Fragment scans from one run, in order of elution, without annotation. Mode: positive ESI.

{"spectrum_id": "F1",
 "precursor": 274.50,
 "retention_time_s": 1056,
 "mz": [57.069, 121.027, 149.024, 150.028, 205.087, 249.186, 256.302, 270.302],
 "abundance": [4.4, 5.8, 100.0, 10.4, 5.6, 7.5, 11.4, 5.0]}

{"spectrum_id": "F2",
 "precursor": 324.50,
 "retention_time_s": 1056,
 "mz": [119.087, 147.082, 148.085, 237.116, 304.303],
 "abundance": [10.3, 100.0, 11.0, 3.3, 9.0]}

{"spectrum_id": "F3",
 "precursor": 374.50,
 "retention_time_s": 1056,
 "mz": [147.080, 148.083, 149.022, 149.087, 275.258, 349.133, 355.213, 367.190, 371.109, 371.261],
 "abundance": [100.0, 42.7, 46.4, 16.4, 28.7, 11.4, 14.2, 16.7, 23.7, 11.5]}

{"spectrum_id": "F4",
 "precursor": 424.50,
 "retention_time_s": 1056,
 "mz": [59.060, 133.087, 147.079, 149.022, 185.117, 295.103, 391.288, 401.237, 414.200, 416.188],
 "abundance": [59.1, 60.1, 95.1, 53.2, 100.0, 65.1, 49.7, 56.1, 72.8, 50.2]}

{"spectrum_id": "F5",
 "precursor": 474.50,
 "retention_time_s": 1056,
 "mz": [86.097, 104.107, 105.111, 125.000, 166.064, 184.073, 185.076, 258.112, 313.275, 419.258],
 "abundance": [6.0, 39.2, 7.9, 9.3, 6.3, 100.0, 24.1, 11.4, 19.9, 6.8]}

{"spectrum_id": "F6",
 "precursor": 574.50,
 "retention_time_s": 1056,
 "mz": [104.108, 184.075, 496.344, 497.345, 518.326, 525.242, 534.299, 560.312, 568.341, 569.341],
 "abundance": [15.1, 23.7, 100.0, 36.4, 31.3, 24.9, 21.0, 20.4, 24.4, 12.7]}

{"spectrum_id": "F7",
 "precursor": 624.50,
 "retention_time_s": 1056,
 "mz": [355.074, 475.226, 496.344, 518.325, 534.300, 535.305, 536.300, 610.198, 611.188, 616.184],
 "abundance": [18.2, 18.5, 14.1, 14.5, 100.0, 37.7, 15.7, 27.3, 17.7, 22.9]}

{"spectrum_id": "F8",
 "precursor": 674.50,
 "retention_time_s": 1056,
 "mz": [147.078, 349.132, 429.087, 475.222, 518.320, 534.295, 535.300, 536.298, 584.305, 616.178],
 "abundance": [23.5, 11.5, 8.4, 20.2, 17.1, 100.0, 31.6, 10.5, 7.8, 11.7]}

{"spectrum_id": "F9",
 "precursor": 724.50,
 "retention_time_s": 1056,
 "mz": [147.080, 184.075, 349.135, 387.093, 475.224, 518.323, 534.296, 535.298, 536.295, 701.558],
 "abundance": [10.4, 10.9, 8.5, 28.7, 19.7, 15.0, 100.0, 30.3, 13.1, 9.7]}

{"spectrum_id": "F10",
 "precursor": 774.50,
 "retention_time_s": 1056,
 "mz": [475.222, 496.339, 518.324, 519.330, 534.298, 535.301, 536.301, 758.081, 758.221, 759.230],
 "abundance": [9.6, 8.7, 37.1, 9.6, 100.0, 34.9, 14.0, 8.9, 10.9, 8.3]}

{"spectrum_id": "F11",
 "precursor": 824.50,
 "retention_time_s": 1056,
 "mz": [104.108, 475.224, 496.343, 497.348, 518.326, 519.323, 534.300, 535.302, 536.296, 816.043],
 "abundance": [4.7, 11.7, 37.8, 11.6, 34.1, 10.2, 100.0, 34.4, 13.3, 3.5]}

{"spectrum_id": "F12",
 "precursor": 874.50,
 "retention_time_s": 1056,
 "mz": [475.219, 496.344, 497.345, 518.318, 519.323, 534.296, 535.297, 536.295, 866.566],
 "abundance": [11.3, 13.3, 3.4, 26.5, 7.4, 100.0, 30.5, 11.8, 3.2]}

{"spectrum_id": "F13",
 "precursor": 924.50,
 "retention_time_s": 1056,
 "mz": [475.221, 496.336, 497.342, 518.324, 534.297, 535.298, 536.292, 905.966, 910.503, 911.487],
 "abundance": [10.1, 17.4, 5.1, 19.5, 100.0, 37.5, 15.0, 4.7, 7.4, 5.0]}

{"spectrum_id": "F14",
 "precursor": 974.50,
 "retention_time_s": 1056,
 "mz": [478.336, 496.341, 497.346, 498.349, 518.323, 534.297, 535.299, 599.441, 616.176, 964.301],
 "abundance": [10.8, 100.0, 50.5, 15.1, 10.7, 52.2, 15.3, 16.0, 8.1, 11.6]}

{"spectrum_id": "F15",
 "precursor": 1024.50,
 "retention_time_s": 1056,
 "mz": [496.339, 518.324, 534.297, 535.301, 536.299, 1013.660, 1014.664, 1015.667, 1016.657, 1017.690],
 "abundance": [7.0, 17.3, 55.5, 23.6, 10.3, 100.0, 63.7, 19.6, 7.4, 9.3]}

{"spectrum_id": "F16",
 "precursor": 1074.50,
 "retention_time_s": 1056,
 "mz": [496.340, 518.322, 534.294, 535.302, 536.292, 1056.650, 1063.670, 1064.660, 1065.672, 1071.598],
 "abundance": [9.9, 12.7, 100.0, 23.1, 15.0, 11.0, 26.0, 24.3, 9.9, 11.1]}

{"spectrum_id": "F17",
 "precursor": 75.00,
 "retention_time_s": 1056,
 "mz": [52.034, 53.003, 53.039, 59.050, 60.047, 60.079, 61.033, 69.044, 70.064, 72.081],
 "abundance": [4.0, 16.3, 7.4, 100.0, 10.0, 9.6, 10.1, 12.7, 6.9, 7.0]}

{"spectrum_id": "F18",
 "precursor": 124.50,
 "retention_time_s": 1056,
 "mz": [58.064, 59.050, 65.038, 72.081, 77.038, 91.054, 115.052, 117.069, 118.088, 119.085],
 "abundance": [40.1, 35.0, 33.6, 19.3, 28.2, 68.3, 19.7, 18.0, 69.3, 100.0]}

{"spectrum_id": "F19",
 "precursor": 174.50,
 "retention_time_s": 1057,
 "mz": [102.089, 115.054, 133.062, 135.043, 149.022, 158.153, 159.082, 161.101, 162.112, 163.039],
 "abundance": [24.0, 22.8, 21.8, 38.8, 63.0, 100.0, 22.0, 22.1, 30.8, 27.2]}

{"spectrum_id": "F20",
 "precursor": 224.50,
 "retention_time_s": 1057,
 "mz": [91.054, 129.065, 149.023, 159.065, 165.055, 205.158, 206.166, 214.093, 217.104, 220.182],
 "abundance": [17.6, 18.3, 76.4, 22.2, 18.8, 100.0, 18.5, 17.9, 17.7, 49.2]}

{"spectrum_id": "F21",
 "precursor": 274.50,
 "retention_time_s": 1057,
 "mz": [57.069, 121.027, 149.023, 150.027, 165.056, 205.087, 249.185, 256.301, 257.305, 270.280],
 "abundance": [4.4, 3.9, 100.0, 10.7, 4.2, 8.1, 5.6, 11.5, 3.1, 3.6]}

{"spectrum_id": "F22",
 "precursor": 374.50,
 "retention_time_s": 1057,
 "mz": [119.085, 147.080, 148.083, 149.022, 275.260, 335.283, 349.138, 363.287, 371.114, 372.119],
 "abundance": [11.7, 100.0, 42.8, 36.2, 22.4, 10.9, 12.5, 10.9, 30.1, 12.2]}

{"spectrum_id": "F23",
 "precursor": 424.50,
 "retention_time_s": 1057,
 "mz": [59.059, 133.090, 147.081, 149.023, 185.116, 207.029, 371.251, 400.344, 409.205, 419.312],
 "abundance": [58.2, 53.3, 100.0, 55.4, 79.6, 62.9, 53.6, 55.9, 85.1, 84.1]}

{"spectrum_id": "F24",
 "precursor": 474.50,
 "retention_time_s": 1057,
 "mz": [86.097, 104.107, 105.111, 125.000, 166.063, 184.073, 185.076, 258.111, 313.275, 419.255],
 "abundance": [6.4, 34.2, 6.5, 9.7, 6.1, 100.0, 24.7, 10.3, 19.0, 6.9]}

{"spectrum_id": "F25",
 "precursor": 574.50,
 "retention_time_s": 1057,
 "mz": [104.107, 184.073, 459.248, 496.344, 497.347, 518.326, 525.242, 534.295, 560.313, 568.339],
 "abundance": [15.8, 16.2, 12.3, 100.0, 38.6, 30.9, 32.1, 17.6, 19.8, 25.2]}

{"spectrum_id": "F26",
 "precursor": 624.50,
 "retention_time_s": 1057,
 "mz": [355.069, 475.223, 518.321, 534.295, 535.300, 536.295, 608.223, 610.185, 611.186, 616.179],
 "abundance": [15.2, 19.4, 13.8, 100.0, 40.1, 16.9, 15.4, 25.9, 15.4, 23.5]}

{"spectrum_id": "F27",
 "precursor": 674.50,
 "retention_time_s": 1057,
 "mz": [147.079, 349.136, 429.085, 475.220, 518.320, 534.296, 535.298, 536.305, 584.312, 616.176],
 "abundance": [20.3, 12.4, 9.7, 18.0, 14.5, 100.0, 32.5, 13.0, 12.1, 17.4]}

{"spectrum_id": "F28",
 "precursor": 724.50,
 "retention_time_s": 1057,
 "mz": [147.080, 349.133, 387.092, 388.092, 475.223, 518.321, 534.295, 535.297, 536.297, 702.412],
 "abundance": [13.0, 17.9, 35.0, 10.8, 15.6, 13.1, 100.0, 23.1, 11.9, 11.0]}

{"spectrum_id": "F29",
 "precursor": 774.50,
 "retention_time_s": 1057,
 "mz": [475.226, 496.341, 518.326, 519.332, 534.302, 535.306, 536.299, 753.485, 758.235, 759.234],
 "abundance": [10.3, 12.7, 36.1, 12.0, 100.0, 44.1, 12.6, 5.7, 9.3, 7.3]}

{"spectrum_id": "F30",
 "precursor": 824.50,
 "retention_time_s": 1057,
 "mz": [104.108, 475.222, 496.339, 497.343, 518.322, 519.327, 520.331, 534.297, 535.300, 536.290],
 "abundance": [3.2, 7.7, 51.3, 16.8, 32.7, 13.4, 3.1, 100.0, 33.8, 14.5]}

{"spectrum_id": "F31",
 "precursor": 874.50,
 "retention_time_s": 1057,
 "mz": [475.218, 496.338, 497.341, 518.319, 519.323, 534.294, 535.298, 536.299, 852.497, 861.521],
 "abundance": [8.5, 11.4, 3.9, 21.6, 6.6, 100.0, 30.1, 12.7, 3.8, 4.3]}

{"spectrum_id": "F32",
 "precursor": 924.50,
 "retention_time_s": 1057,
 "mz": [475.220, 496.337, 497.340, 518.318, 534.294, 535.297, 536.295, 905.966, 910.489, 911.474],
 "abundance": [7.6, 19.2, 5.3, 22.5, 100.0, 32.6, 16.0, 4.7, 5.3, 4.6]}

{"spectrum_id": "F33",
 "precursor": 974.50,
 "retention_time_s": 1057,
 "mz": [478.335, 496.343, 497.346, 498.345, 518.328, 534.301, 535.302, 599.446, 616.183, 964.305],
 "abundance": [9.9, 100.0, 51.7, 12.2, 11.7, 48.7, 16.1, 13.4, 11.5, 15.7]}

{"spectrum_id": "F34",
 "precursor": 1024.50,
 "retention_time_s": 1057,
 "mz": [496.345, 518.325, 534.299, 535.302, 536.302, 1013.659, 1014.664, 1015.674, 1016.661, 1017.692],
 "abundance": [7.9, 20.4, 60.1, 24.3, 10.2, 100.0, 57.4, 20.1, 7.5, 10.4]}

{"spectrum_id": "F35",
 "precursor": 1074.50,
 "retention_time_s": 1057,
 "mz": [518.319, 534.295, 535.301, 584.310, 1055.643, 1056.648, 1063.671, 1064.663, 1065.683, 1071.605],
 "abundance": [15.4, 100.0, 30.4, 11.2, 16.2, 11.4, 38.6, 22.9, 12.3, 10.4]}

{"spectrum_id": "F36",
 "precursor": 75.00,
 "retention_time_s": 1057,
 "mz": [53.002, 54.008, 55.053, 59.048, 60.080, 61.033, 67.051, 69.044, 70.063, 72.041],
 "abundance": [10.2, 5.9, 15.5, 100.0, 10.1, 10.5, 16.1, 15.0, 16.6, 5.9]}

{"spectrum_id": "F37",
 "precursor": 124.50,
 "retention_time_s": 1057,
 "mz": [58.065, 59.050, 65.040, 73.064, 77.038, 91.055, 103.055, 117.069, 118.085, 119.085],
 "abundance": [47.5, 34.7, 30.0, 25.7, 26.1, 55.5, 20.2, 19.4, 52.2, 100.0]}

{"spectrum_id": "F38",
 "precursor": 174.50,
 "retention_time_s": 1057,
 "mz": [73.064, 105.068, 133.065, 135.041, 135.101, 149.022, 152.062, 158.152, 162.115, 163.039],
 "abundance": [46.4, 28.9, 27.0, 35.5, 33.4, 100.0, 26.4, 90.0, 49.4, 39.0]}

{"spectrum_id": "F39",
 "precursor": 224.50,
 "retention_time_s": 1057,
 "mz": [129.070, 145.103, 149.025, 159.068, 177.055, 203.070, 205.160, 217.111, 219.178, 220.183],
 "abundance": [21.4, 18.7, 100.0, 28.7, 18.2, 18.1, 87.0, 23.8, 23.8, 24.3]}

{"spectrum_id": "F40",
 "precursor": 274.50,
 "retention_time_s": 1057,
 "mz": [57.069, 121.028, 149.023, 150.026, 165.054, 205.086, 249.184, 256.300],
 "abundance": [3.9, 4.6, 100.0, 14.6, 3.1, 5.3, 5.5, 13.3]}

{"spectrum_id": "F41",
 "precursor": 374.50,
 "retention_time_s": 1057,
 "mz": [107.069, 147.079, 148.083, 149.022, 149.087, 275.256, 313.216, 355.069, 367.189, 371.110],
 "abundance": [12.9, 100.0, 44.0, 46.2, 13.3, 25.5, 17.3, 19.4, 15.5, 26.7]}

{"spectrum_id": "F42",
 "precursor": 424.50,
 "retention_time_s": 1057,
 "mz": [59.061, 147.080, 185.119, 271.210, 401.317, 407.277, 409.206, 409.293, 414.200, 419.319],
 "abundance": [55.4, 76.4, 100.0, 62.7, 48.2, 48.8, 44.9, 43.5, 59.5, 50.7]}

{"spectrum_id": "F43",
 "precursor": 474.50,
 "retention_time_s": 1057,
 "mz": [86.097, 104.108, 105.111, 125.001, 166.064, 184.074, 185.077, 258.112, 313.276, 419.259],
 "abundance": [7.0, 41.4, 7.5, 10.9, 6.5, 100.0, 31.9, 12.0, 21.3, 8.0]}

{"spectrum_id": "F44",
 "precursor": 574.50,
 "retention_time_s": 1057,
 "mz": [104.107, 459.245, 496.338, 497.340, 509.262, 518.317, 525.238, 534.289, 560.307, 568.335],
 "abundance": [29.3, 24.0, 100.0, 31.1, 23.3, 56.5, 54.0, 41.6, 44.7, 56.5]}

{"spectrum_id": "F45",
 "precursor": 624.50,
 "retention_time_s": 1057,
 "mz": [355.066, 475.220, 518.320, 534.294, 535.295, 536.294, 608.226, 610.187, 611.183, 616.174],
 "abundance": [14.4, 14.2, 13.7, 100.0, 37.3, 14.3, 13.4, 25.1, 14.5, 23.9]}

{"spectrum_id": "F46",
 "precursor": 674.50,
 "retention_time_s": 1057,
 "mz": [147.080, 349.135, 429.085, 475.221, 518.325, 534.296, 535.301, 536.293, 616.179, 617.184],
 "abundance": [23.1, 17.4, 11.3, 16.3, 15.2, 100.0, 34.5, 19.5, 15.0, 8.7]}

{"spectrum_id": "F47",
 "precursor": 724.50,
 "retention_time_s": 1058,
 "mz": [184.074, 349.136, 371.121, 387.093, 475.226, 518.324, 534.297, 535.303, 536.297, 701.569],
 "abundance": [14.7, 13.5, 10.9, 39.3, 15.7, 20.2, 100.0, 22.6, 10.2, 10.2]}

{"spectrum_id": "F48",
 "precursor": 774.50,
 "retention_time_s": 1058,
 "mz": [475.222, 518.317, 534.292, 535.295, 536.292, 537.292, 584.301, 753.474, 758.220, 760.210],
 "abundance": [9.0, 29.0, 100.0, 26.8, 9.9, 9.1, 10.2, 8.1, 12.9, 9.5]}

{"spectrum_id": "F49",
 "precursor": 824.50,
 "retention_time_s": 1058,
 "mz": [475.222, 496.340, 518.318, 519.328, 534.294, 535.297, 536.293, 812.511, 820.456, 822.208],
 "abundance": [13.8, 11.0, 40.2, 9.6, 100.0, 29.5, 12.7, 4.8, 4.6, 4.5]}

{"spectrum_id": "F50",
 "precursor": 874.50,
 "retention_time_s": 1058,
 "mz": [475.220, 496.335, 518.317, 519.321, 534.294, 535.295, 536.295, 584.308, 608.228, 862.536],
 "abundance": [9.9, 10.0, 18.2, 5.8, 100.0, 28.1, 9.5, 4.6, 4.6, 4.7]}

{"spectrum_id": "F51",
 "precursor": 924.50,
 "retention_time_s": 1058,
 "mz": [475.225, 496.336, 518.323, 519.325, 534.298, 535.301, 536.294, 584.314, 910.494, 922.021],
 "abundance": [5.3, 11.8, 20.7, 5.3, 100.0, 29.5, 13.3, 4.4, 5.6, 4.7]}

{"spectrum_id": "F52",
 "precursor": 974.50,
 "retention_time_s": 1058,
 "mz": [478.328, 496.340, 497.344, 498.343, 518.324, 534.295, 535.302, 599.441, 616.177, 964.294],
 "abundance": [10.4, 100.0, 42.3, 10.2, 14.7, 56.3, 18.2, 14.6, 12.1, 14.7]}

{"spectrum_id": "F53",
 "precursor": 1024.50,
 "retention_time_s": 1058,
 "mz": [496.340, 518.324, 519.326, 534.296, 535.300, 536.299, 1013.658, 1014.663, 1015.664, 1017.693],
 "abundance": [8.0, 21.8, 8.2, 63.2, 25.3, 10.6, 100.0, 57.6, 22.3, 13.4]}

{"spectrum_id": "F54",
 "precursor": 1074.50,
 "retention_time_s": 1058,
 "mz": [518.313, 534.295, 535.301, 536.289, 584.313, 1055.651, 1063.667, 1064.668, 1065.684, 1071.612],
 "abundance": [19.3, 100.0, 28.7, 17.1, 14.6, 14.4, 40.4, 23.7, 10.7, 10.0]}

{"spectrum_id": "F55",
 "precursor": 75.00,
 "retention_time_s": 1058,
 "mz": [53.001, 53.038, 58.860, 59.049, 60.048, 61.035, 67.051, 69.044, 70.061, 72.081],
 "abundance": [17.1, 9.1, 4.8, 100.0, 5.7, 11.6, 5.0, 17.5, 8.6, 9.6]}

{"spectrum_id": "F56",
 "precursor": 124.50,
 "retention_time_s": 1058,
 "mz": [58.066, 59.050, 65.039, 73.065, 77.040, 91.055, 115.054, 117.070, 118.087, 119.086],
 "abundance": [32.5, 28.3, 32.3, 24.8, 19.8, 60.7, 14.9, 18.0, 54.3, 100.0]}

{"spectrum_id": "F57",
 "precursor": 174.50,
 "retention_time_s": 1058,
 "mz": [73.066, 93.069, 102.091, 135.044, 149.026, 158.098, 158.154, 159.157, 163.040, 170.100],
 "abundance": [33.0, 28.2, 26.1, 52.1, 89.3, 26.1, 100.0, 30.4, 29.3, 27.6]}

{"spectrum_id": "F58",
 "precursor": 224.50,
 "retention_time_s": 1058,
 "mz": [129.069, 145.103, 149.024, 159.067, 177.057, 205.159, 206.162, 207.169, 219.174, 220.183],
 "abundance": [20.6, 15.8, 69.5, 28.3, 15.5, 100.0, 16.7, 22.9, 22.8, 40.5]}

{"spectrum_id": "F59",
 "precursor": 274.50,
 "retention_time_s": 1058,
 "mz": [57.069, 121.028, 149.023, 150.026, 205.086, 249.181, 256.299],
 "abundance": [3.8, 4.0, 100.0, 10.5, 5.2, 9.2, 12.1]}

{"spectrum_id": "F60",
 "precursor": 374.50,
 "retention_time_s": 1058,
 "mz": [147.081, 148.084, 149.024, 149.088, 275.256, 349.137, 355.069, 363.153, 367.192, 371.115],
 "abundance": [100.0, 49.2, 39.1, 13.0, 23.3, 11.8, 14.7, 10.2, 18.4, 18.9]}

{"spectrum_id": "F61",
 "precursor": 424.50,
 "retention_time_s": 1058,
 "mz": [147.081, 185.118, 349.139, 385.312, 401.290, 402.286, 403.331, 407.198, 409.279, 414.201],
 "abundance": [76.6, 38.1, 35.4, 62.1, 40.2, 37.8, 48.8, 38.4, 42.7, 100.0]}

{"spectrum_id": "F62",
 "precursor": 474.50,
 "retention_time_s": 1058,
 "mz": [86.097, 104.107, 105.111, 125.001, 166.064, 184.074, 185.077, 258.112, 313.276, 419.258],
 "abundance": [6.9, 42.0, 7.2, 10.1, 6.1, 100.0, 25.7, 9.9, 20.2, 7.1]}

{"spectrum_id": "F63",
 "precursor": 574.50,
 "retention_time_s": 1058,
 "mz": [104.107, 184.075, 496.342, 497.345, 518.322, 525.240, 534.295, 560.313, 568.337, 569.333],
 "abundance": [12.8, 24.8, 100.0, 38.9, 25.6, 24.6, 15.4, 29.3, 27.2, 12.4]}

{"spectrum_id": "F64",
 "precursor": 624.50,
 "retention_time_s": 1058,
 "mz": [355.073, 475.221, 518.321, 534.297, 535.301, 536.296, 610.190, 611.183, 612.183, 616.177],
 "abundance": [19.6, 16.8, 16.1, 100.0, 36.3, 16.2, 36.4, 19.9, 16.3, 23.1]}

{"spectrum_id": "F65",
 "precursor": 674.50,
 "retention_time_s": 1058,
 "mz": [147.080, 349.133, 429.086, 475.218, 518.315, 534.294, 535.297, 536.297, 584.313, 616.176],
 "abundance": [33.0, 16.7, 10.5, 19.1, 11.9, 100.0, 30.5, 12.5, 9.8, 20.1]}

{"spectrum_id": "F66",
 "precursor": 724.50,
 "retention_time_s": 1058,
 "mz": [147.080, 184.075, 349.132, 371.116, 387.090, 475.222, 518.320, 534.295, 535.298, 701.555],
 "abundance": [11.3, 10.9, 10.0, 9.7, 46.9, 18.6, 18.7, 100.0, 28.0, 14.3]}

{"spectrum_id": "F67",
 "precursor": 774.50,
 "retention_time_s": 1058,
 "mz": [475.217, 496.337, 518.321, 519.323, 534.294, 535.298, 536.299, 753.471, 758.215, 759.216],
 "abundance": [11.1, 11.0, 32.8, 9.3, 100.0, 26.7, 11.3, 6.1, 8.6, 6.5]}

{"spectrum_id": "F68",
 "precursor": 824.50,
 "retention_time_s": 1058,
 "mz": [475.224, 476.230, 496.337, 497.342, 518.320, 519.323, 534.296, 535.297, 536.285, 584.309],
 "abundance": [11.7, 3.8, 15.8, 3.6, 34.5, 7.3, 100.0, 32.9, 14.2, 4.5]}

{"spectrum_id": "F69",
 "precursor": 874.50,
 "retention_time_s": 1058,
 "mz": [475.221, 496.341, 497.347, 518.326, 519.333, 534.298, 535.302, 536.295, 546.358, 584.317],
 "abundance": [8.3, 19.8, 4.4, 28.3, 7.0, 100.0, 31.2, 11.0, 4.9, 4.8]}

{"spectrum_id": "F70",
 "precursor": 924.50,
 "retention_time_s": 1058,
 "mz": [475.228, 496.345, 497.344, 518.325, 519.330, 534.298, 535.302, 536.304, 910.501, 911.508],
 "abundance": [6.4, 20.2, 4.7, 20.2, 8.4, 100.0, 26.5, 11.7, 4.8, 5.7]}

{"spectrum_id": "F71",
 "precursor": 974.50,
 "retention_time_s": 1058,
 "mz": [496.341, 497.348, 518.327, 534.297, 535.302, 536.296, 599.443, 616.179, 964.301, 965.297],
 "abundance": [100.0, 37.1, 18.4, 59.3, 19.0, 11.6, 11.3, 12.3, 20.3, 16.1]}

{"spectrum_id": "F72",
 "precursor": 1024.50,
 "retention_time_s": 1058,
 "mz": [496.341, 518.322, 534.294, 535.296, 536.296, 1013.654, 1014.656, 1015.666, 1016.650, 1017.690],
 "abundance": [8.9, 21.7, 58.7, 35.1, 11.5, 100.0, 52.4, 20.7, 9.9, 15.6]}

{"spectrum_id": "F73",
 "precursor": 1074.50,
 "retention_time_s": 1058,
 "mz": [518.314, 534.293, 535.298, 536.296, 584.310, 1055.646, 1056.634, 1063.667, 1064.663, 1065.686],
 "abundance": [17.1, 100.0, 27.9, 13.4, 13.5, 19.3, 17.2, 27.8, 20.9, 9.9]}

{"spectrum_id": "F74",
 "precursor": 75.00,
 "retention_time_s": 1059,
 "mz": [53.003, 58.067, 59.050, 60.050, 60.081, 61.031, 65.039, 67.056, 69.045, 70.067],
 "abundance": [15.6, 5.0, 100.0, 5.4, 4.2, 16.7, 4.7, 8.5, 18.0, 13.0]}

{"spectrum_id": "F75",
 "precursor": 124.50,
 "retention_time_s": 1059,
 "mz": [58.066, 59.050, 65.039, 77.039, 91.055, 115.057, 117.070, 118.089, 119.087, 120.086],
 "abundance": [35.4, 26.1, 24.8, 37.0, 67.8, 22.0, 31.2, 70.6, 100.0, 19.7]}

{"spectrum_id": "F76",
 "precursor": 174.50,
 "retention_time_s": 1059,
 "mz": [73.065, 81.068, 91.054, 105.070, 107.048, 135.044, 135.110, 149.022, 158.154, 170.100],
 "abundance": [23.3, 23.3, 45.9, 29.3, 26.7, 34.6, 36.0, 62.5, 100.0, 23.4]}

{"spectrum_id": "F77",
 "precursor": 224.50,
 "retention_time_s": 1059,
 "mz": [129.074, 149.022, 159.067, 165.056, 173.080, 177.127, 205.158, 206.158, 219.175, 220.181],
 "abundance": [17.7, 91.0, 29.2, 30.2, 20.9, 16.4, 100.0, 16.6, 22.3, 31.3]}

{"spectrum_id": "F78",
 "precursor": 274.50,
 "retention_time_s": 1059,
 "mz": [57.069, 121.028, 149.022, 150.025, 201.047, 205.085, 249.179, 253.182, 256.298, 270.306],
 "abundance": [3.8, 4.1, 100.0, 10.7, 3.3, 7.9, 3.1, 3.3, 10.9, 4.5]}

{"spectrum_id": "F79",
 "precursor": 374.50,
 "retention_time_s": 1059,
 "mz": [119.087, 147.082, 148.085, 149.025, 259.172, 275.259, 341.104, 355.072, 363.163, 371.118],
 "abundance": [11.9, 100.0, 47.8, 43.1, 10.8, 15.5, 12.8, 14.7, 10.3, 15.7]}

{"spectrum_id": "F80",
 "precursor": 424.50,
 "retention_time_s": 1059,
 "mz": [59.060, 147.079, 149.024, 185.120, 384.323, 387.293, 405.326, 407.193, 414.201, 416.193],
 "abundance": [64.4, 100.0, 46.8, 47.4, 38.7, 44.6, 48.7, 53.9, 62.5, 61.5]}

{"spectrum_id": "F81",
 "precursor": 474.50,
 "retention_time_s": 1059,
 "mz": [86.095, 104.106, 105.109, 124.999, 166.063, 184.074, 185.077, 258.112, 313.276, 419.256],
 "abundance": [6.2, 33.6, 6.8, 9.2, 5.4, 100.0, 26.4, 9.0, 17.1, 5.8]}

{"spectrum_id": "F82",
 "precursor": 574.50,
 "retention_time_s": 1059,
 "mz": [104.106, 184.075, 496.344, 497.348, 518.322, 525.241, 534.299, 560.315, 561.313, 568.339],
 "abundance": [12.5, 23.4, 100.0, 33.5, 15.5, 17.7, 11.2, 39.6, 16.5, 17.3]}

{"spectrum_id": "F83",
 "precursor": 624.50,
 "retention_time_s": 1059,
 "mz": [355.073, 475.224, 518.322, 534.302, 535.303, 536.296, 608.232, 610.190, 611.193, 616.185],
 "abundance": [18.5, 20.2, 13.7, 100.0, 34.2, 14.5, 15.4, 36.0, 17.2, 29.2]}

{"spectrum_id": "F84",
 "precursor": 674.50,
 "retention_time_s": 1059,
 "mz": [147.081, 349.136, 429.092, 475.227, 518.327, 534.299, 535.303, 536.301, 616.182, 617.184],
 "abundance": [35.4, 21.2, 10.9, 15.8, 16.5, 100.0, 34.4, 11.6, 18.8, 13.0]}

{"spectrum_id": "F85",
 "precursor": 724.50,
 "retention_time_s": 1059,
 "mz": [147.081, 349.134, 371.118, 387.091, 388.096, 475.218, 518.327, 534.297, 535.294, 536.302],
 "abundance": [13.6, 22.0, 19.5, 55.9, 12.2, 14.0, 13.4, 100.0, 37.2, 13.7]}

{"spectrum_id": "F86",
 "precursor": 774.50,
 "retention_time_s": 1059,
 "mz": [475.230, 518.322, 519.328, 534.297, 535.298, 536.293, 753.460, 758.087, 759.230, 760.215],
 "abundance": [8.7, 25.6, 7.5, 100.0, 30.3, 11.6, 8.3, 7.2, 8.0, 12.6]}

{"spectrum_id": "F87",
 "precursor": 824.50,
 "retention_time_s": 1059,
 "mz": [459.250, 475.222, 496.338, 518.324, 519.321, 534.298, 535.299, 536.301, 816.047, 819.484],
 "abundance": [4.8, 10.6, 7.6, 35.3, 9.9, 100.0, 31.5, 13.9, 4.3, 5.0]}

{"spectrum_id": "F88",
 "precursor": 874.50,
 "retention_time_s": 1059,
 "mz": [475.223, 496.342, 518.323, 519.326, 534.299, 535.302, 536.299, 584.309, 869.492, 871.524],
 "abundance": [9.2, 8.3, 26.2, 7.2, 100.0, 29.0, 9.7, 4.3, 4.2, 3.9]}

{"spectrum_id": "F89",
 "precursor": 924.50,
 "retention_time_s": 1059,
 "mz": [475.229, 496.344, 518.326, 519.334, 534.301, 535.305, 536.300, 584.312, 904.481, 910.492],
 "abundance": [9.3, 14.4, 25.1, 6.1, 100.0, 30.7, 15.4, 6.1, 4.8, 5.4]}

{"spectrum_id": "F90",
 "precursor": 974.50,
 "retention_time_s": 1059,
 "mz": [496.344, 497.347, 518.328, 534.301, 535.302, 536.300, 599.440, 616.184, 964.302, 965.313],
 "abundance": [100.0, 43.0, 16.0, 66.3, 19.6, 9.5, 8.7, 16.4, 20.8, 12.6]}

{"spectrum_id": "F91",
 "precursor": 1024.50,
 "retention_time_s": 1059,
 "mz": [496.342, 518.322, 534.296, 535.299, 536.298, 1013.657, 1014.661, 1015.660, 1017.688, 1018.693],
 "abundance": [9.4, 22.2, 68.6, 25.4, 12.4, 100.0, 54.0, 22.4, 23.3, 11.9]}

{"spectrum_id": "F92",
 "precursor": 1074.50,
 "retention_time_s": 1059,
 "mz": [518.323, 534.296, 535.296, 1055.638, 1056.648, 1057.651, 1063.673, 1064.675, 1065.672, 1071.616],
 "abundance": [15.8, 100.0, 32.4, 37.4, 21.6, 12.7, 38.9, 26.9, 13.9, 12.8]}

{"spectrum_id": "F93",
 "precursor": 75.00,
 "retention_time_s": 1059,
 "mz": [53.002, 53.041, 55.052, 59.049, 60.054, 61.029, 69.045, 70.065, 72.045, 73.065],
 "abundance": [11.9, 10.1, 7.4, 100.0, 7.0, 10.8, 16.4, 7.5, 10.1, 8.4]}

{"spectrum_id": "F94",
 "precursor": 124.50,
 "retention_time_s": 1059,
 "mz": [58.064, 59.050, 65.038, 73.065, 77.038, 91.054, 115.055, 117.072, 118.087, 119.087],
 "abundance": [40.6, 29.5, 28.9, 21.1, 25.5, 74.1, 25.9, 23.0, 75.0, 100.0]}

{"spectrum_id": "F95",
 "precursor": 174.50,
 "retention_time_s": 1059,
 "mz": [73.065, 93.065, 105.070, 135.044, 135.105, 149.023, 158.094, 158.155, 162.111, 170.095],
 "abundance": [26.5, 29.7, 27.8, 48.6, 28.2, 72.3, 30.9, 100.0, 36.6, 24.5]}

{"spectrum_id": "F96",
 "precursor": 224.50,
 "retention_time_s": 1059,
 "mz": [133.095, 149.022, 159.063, 165.053, 177.126, 205.156, 206.161, 207.164, 219.173, 220.181],
 "abundance": [20.4, 100.0, 21.0, 29.2, 20.0, 91.9, 33.2, 22.0, 23.7, 34.8]}

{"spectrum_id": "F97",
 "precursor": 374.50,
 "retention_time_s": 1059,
 "mz": [119.085, 147.080, 148.083, 149.024, 266.997, 275.258, 349.136, 355.070, 367.188, 371.119],
 "abundance": [12.4, 100.0, 42.8, 33.7, 9.9, 12.8, 15.3, 22.6, 11.6, 21.7]}

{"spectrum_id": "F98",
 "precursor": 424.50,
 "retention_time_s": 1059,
 "mz": [59.059, 147.080, 185.117, 385.308, 401.291, 406.277, 407.184, 414.195, 415.213, 420.343],
 "abundance": [64.6, 100.0, 52.7, 58.8, 52.3, 48.4, 50.6, 90.0, 53.2, 44.7]}

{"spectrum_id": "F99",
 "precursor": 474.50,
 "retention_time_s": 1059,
 "mz": [86.096, 104.106, 105.111, 124.999, 166.062, 184.072, 185.076, 258.110, 313.274, 419.255],
 "abundance": [6.5, 38.5, 6.3, 10.6, 6.1, 100.0, 25.3, 10.1, 20.6, 7.0]}

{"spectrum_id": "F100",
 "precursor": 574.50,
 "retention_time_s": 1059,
 "mz": [496.342, 497.346, 501.242, 518.324, 525.240, 534.303, 560.316, 561.320, 562.311, 568.339],
 "abundance": [71.4, 22.5, 26.0, 33.4, 33.4, 17.6, 100.0, 37.7, 21.0, 36.4]}

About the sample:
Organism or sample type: Homo sapiens
Acquired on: TripleTOF 5600+
This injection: material: serum; clinical group: NASH with hepatocellular carcinoma; method: SWATH positive mode
Data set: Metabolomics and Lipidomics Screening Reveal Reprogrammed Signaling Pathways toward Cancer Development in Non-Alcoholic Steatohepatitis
